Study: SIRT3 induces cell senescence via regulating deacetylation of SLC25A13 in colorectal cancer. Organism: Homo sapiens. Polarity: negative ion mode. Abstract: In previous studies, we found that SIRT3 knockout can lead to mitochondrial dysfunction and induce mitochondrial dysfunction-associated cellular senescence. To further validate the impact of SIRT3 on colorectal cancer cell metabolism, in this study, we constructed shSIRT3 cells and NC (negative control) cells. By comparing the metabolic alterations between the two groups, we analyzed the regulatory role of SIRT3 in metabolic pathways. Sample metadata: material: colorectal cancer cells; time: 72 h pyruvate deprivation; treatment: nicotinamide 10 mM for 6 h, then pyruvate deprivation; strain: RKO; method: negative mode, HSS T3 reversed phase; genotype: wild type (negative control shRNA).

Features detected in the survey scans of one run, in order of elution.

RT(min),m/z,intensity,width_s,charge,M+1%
0.06,222.828,8.0e5,19,-,-
0.08,320.885,1.8e5,35,-,-
0.09,224.825,7.3e5,39,-,-
0.09,308.863,4.0e5,21,-,-
0.13,249.848,4.5e5,37,-,-
0.13,251.845,2.4e5,37,-,-
0.13,163.927,2.3e5,33,-,-
0.14,207.917,1.6e6,34,-,-
0.14,116.927,1.6e6,10,-,-
0.14,189.930,9.4e5,36,-,-
0.14,216.875,9.0e5,25,-,-
0.14,336.857,7.3e5,27,-,-
0.14,213.915,2.1e5,33,-,-
0.14,168.885,2.1e5,27,-,-
0.16,195.904,3.3e5,35,-,-
0.18,206.920,1.9e5,35,1,19
0.19,188.947,1.9e5,38,-,-
0.21,90.932,7.3e5,7,-,-
0.23,146.937,1.6e6,31,1,4
0.23,338.858,8.0e5,23,-,-
0.23,209.917,4.1e5,30,-,-
0.23,362.874,3.7e5,36,-,-
0.23,92.927,3.2e5,31,-,-
0.23,187.940,2.8e5,38,-,-
0.23,232.930,2.5e5,37,-,-
0.23,340.853,2.4e5,27,-,-
0.23,355.848,2.1e5,24,-,-
0.23,182.898,1.6e5,27,-,-
0.24,248.921,2.9e5,35,-,-
0.24,211.913,1.5e5,30,-,-
0.26,116.927,1.5e6,15,-,-
0.26,310.863,2.4e5,21,-,-
0.26,124.893,1.9e5,37,-,-
0.26,247.891,1.8e5,30,-,-
0.27,192.927,2.0e6,31,1,4
0.27,245.893,1.1e6,32,-,-
0.27,89.924,4.3e5,32,-,-
0.27,239.902,3.7e5,35,-,-
0.27,226.908,3.7e5,28,-,-
0.27,153.054,2.5e5,44,-,-
0.27,91.919,1.9e5,31,-,-
0.29,307.855,1.9e6,34,-,-
0.29,134.045,1.6e6,19,-,-
0.29,224.907,9.0e5,37,-,-
0.29,104.926,4.1e5,39,-,-
0.29,146.921,2.8e5,31,-,-
0.29,228.903,1.9e5,28,-,-
0.29,342.853,1.7e5,26,-,-
0.31,129.017,8.4e5,23,-,-
0.31,324.845,3.8e5,34,-,-
0.33,500.782,1.9e5,26,-,-
0.34,91.002,1.1e6,9,-,-
0.36,455.785,2.1e5,26,-,-
0.37,498.782,2.5e5,26,-,-
0.41,311.851,3.4e5,28,-,-
0.41,208.934,1.9e5,31,-,-
0.42,241.891,2.6e5,28,-,-
0.44,326.845,3.1e5,26,-,-
0.44,237.929,1.7e5,29,-,-
0.49,116.927,1.3e6,10,-,-
0.49,236.928,3.6e5,30,-,-
0.49,233.945,2.3e5,27,-,-
0.49,145.929,1.9e5,34,-,-
0.51,231.881,1.6e5,29,-,-
0.52,224.920,9.6e5,33,-,-
0.54,96.968,1.4e6,12,-,-
0.54,309.855,8.7e5,27,-,-
0.54,324.857,2.8e5,24,-,-
0.54,244.883,2.5e5,29,-,-
0.56,103.918,1.5e6,13,-,-
0.56,252.915,1.4e6,30,-,-
0.56,352.852,1.1e6,27,1,8
0.56,348.858,3.8e5,25,-,-
0.56,369.842,2.3e5,24,-,-
0.56,306.858,2.3e5,35,-,-
0.56,350.856,1.7e5,25,-,-
0.56,261.873,1.5e5,20,-,-
0.57,129.017,8.5e5,16,1,7
0.57,233.929,6.1e5,32,-,-
0.57,259.876,4.2e5,29,-,-
0.57,269.905,3.1e5,29,-,-
0.57,241.910,2.6e5,30,-,-
0.57,285.907,1.7e5,29,-,-
0.59,134.045,1.7e6,19,-,-
0.59,205.934,4.5e5,30,-,-
0.61,240.901,3.0e5,36,-,-
0.64,242.886,7.5e5,31,-,-
0.64,232.857,6.6e5,37,-,-
0.64,292.895,5.2e5,4,-,-
0.64,321.898,5.1e5,4,-,-
0.64,234.854,4.8e5,28,-,-
0.64,265.876,3.8e5,4,-,-
0.64,421.835,3.6e5,4,-,-
0.64,423.835,2.6e5,4,-,-
0.64,338.888,2.2e5,4,-,-
0.64,466.832,2.2e5,4,-,-
0.66,290.948,1.7e6,4,-,-
0.66,156.961,1.2e6,4,1,11
0.66,102.987,8.9e5,5,-,-
0.66,150.945,8.0e5,5,-,-
0.66,114.987,6.9e5,4,-,-
0.66,162.837,5.5e5,4,-,-
0.66,160.840,5.1e5,4,-,-
0.66,203.003,4.4e5,5,-,-
0.66,214.891,4.2e5,29,-,-
0.66,200.951,4.1e5,4,-,-
0.66,303.911,4.1e5,6,-,-
0.66,294.879,3.7e5,4,-,-
0.66,317.916,3.6e5,4,-,-
0.66,276.913,3.5e5,4,-,-
0.66,128.966,3.0e5,5,-,-
0.66,165.938,2.9e5,4,-,-
0.66,120.953,2.9e5,4,-,-
0.66,323.898,2.7e5,4,-,-
0.66,194.955,2.5e5,4,-,-
0.66,307.909,1.9e5,4,-,-
0.66,204.862,1.9e5,23,-,-
0.66,278.914,1.7e5,4,-,-
0.67,91.002,1.5e6,21,-,-
0.67,244.963,9.4e5,4,-,-
0.69,243.955,5.8e5,4,-,-
0.69,146.964,5.3e5,3,-,-
0.69,258.914,4.2e5,5,-,-
0.71,156.974,1.7e6,4,-,-
0.71,770.862,1.6e6,4,-,-
0.71,838.849,1.2e6,4,-,-
0.71,401.924,1.2e6,4,-,-
0.71,290.933,1.1e6,3,-,-
0.71,469.911,9.9e5,4,-,-
0.71,224.961,9.8e5,4,-,-
0.71,358.921,7.7e5,5,-,-
0.71,514.887,3.9e5,3,-,-
0.72,781.859,2.0e6,4,-,-
0.72,747.866,1.8e6,4,-,-
0.72,450.905,1.7e6,4,-,-
0.72,679.878,1.6e6,3,-,-
0.72,713.872,1.6e6,4,-,-
0.72,849.846,1.5e6,3,1,26
0.72,985.821,1.0e6,4,-,-
0.72,816.354,9.3e5,3,2,65
0.72,645.885,8.4e5,4,-,-
0.72,782.361,8.3e5,3,-,-
0.72,442.892,7.8e5,5,-,-
0.72,906.837,7.5e5,3,-,-
0.72,748.367,7.4e5,3,-,-
0.72,891.827,7.1e5,3,-,-
0.72,380.902,6.8e5,4,-,-
0.72,378.913,6.3e5,3,-,-
0.72,918.336,6.3e5,3,2,81
0.72,510.879,6.2e5,5,-,-
0.72,578.866,5.9e5,4,-,-
0.72,721.860,5.8e5,4,-,-
0.72,516.876,5.2e5,3,-,-
0.72,1042.812,5.0e5,4,-,-
0.72,993.806,4.6e5,3,1,89
0.72,582.874,4.4e5,3,-,-
0.72,84.989,4.3e5,4,-,-
0.72,714.840,4.2e5,3,-,-
0.72,836.340,3.7e5,3,-,-
0.72,718.849,3.5e5,3,-,-
0.72,292.949,3.2e5,4,-,-
0.72,862.347,3.1e5,3,-,-
0.74,815.853,1.9e6,3,1,32
0.74,518.893,1.4e6,4,-,-
0.74,883.840,1.4e6,3,-,-
0.74,917.834,1.3e6,3,1,38
0.74,733.858,1.1e6,3,-,-
0.74,823.840,7.9e5,3,-,-
0.74,631.379,7.5e5,3,-,-
0.74,850.348,7.4e5,3,2,51
0.74,857.833,7.2e5,4,-,-
0.74,448.889,7.1e5,3,-,-
0.74,925.820,6.6e5,3,-,-
0.74,1013.795,5.2e5,3,-,-
0.74,986.323,5.2e5,3,-,-
0.74,680.380,4.9e5,3,-,-
0.74,650.861,4.8e5,4,-,-
0.74,646.853,4.5e5,4,-,-
0.74,707.355,3.9e5,3,-,-
0.74,142.994,3.8e5,4,-,-
0.74,621.007,3.1e5,3,-,-
0.75,937.320,2.0e6,3,-,-
0.75,801.347,1.9e6,3,-,-
0.75,903.327,1.6e6,3,2,61
0.75,759.865,1.5e6,3,-,-
0.75,128.958,1.5e6,4,-,-
0.75,623.390,1.5e6,3,2,55
0.75,699.366,1.5e6,3,-,-
0.75,827.853,1.5e6,3,-,-
0.75,951.828,1.4e6,3,1,42
0.75,1005.308,1.3e6,3,-,-
0.75,1019.815,1.3e6,3,1,31
0.75,869.831,1.3e6,3,-,-
0.75,997.822,1.3e6,3,-,-
0.75,971.315,1.2e6,3,-,-
0.75,596.882,1.0e6,3,-,-
0.75,974.156,9.8e5,3,-,-
0.75,755.852,9.4e5,3,-,-
0.75,80.541,7.4e5,3,-,-
0.75,858.831,6.6e5,3,-,-
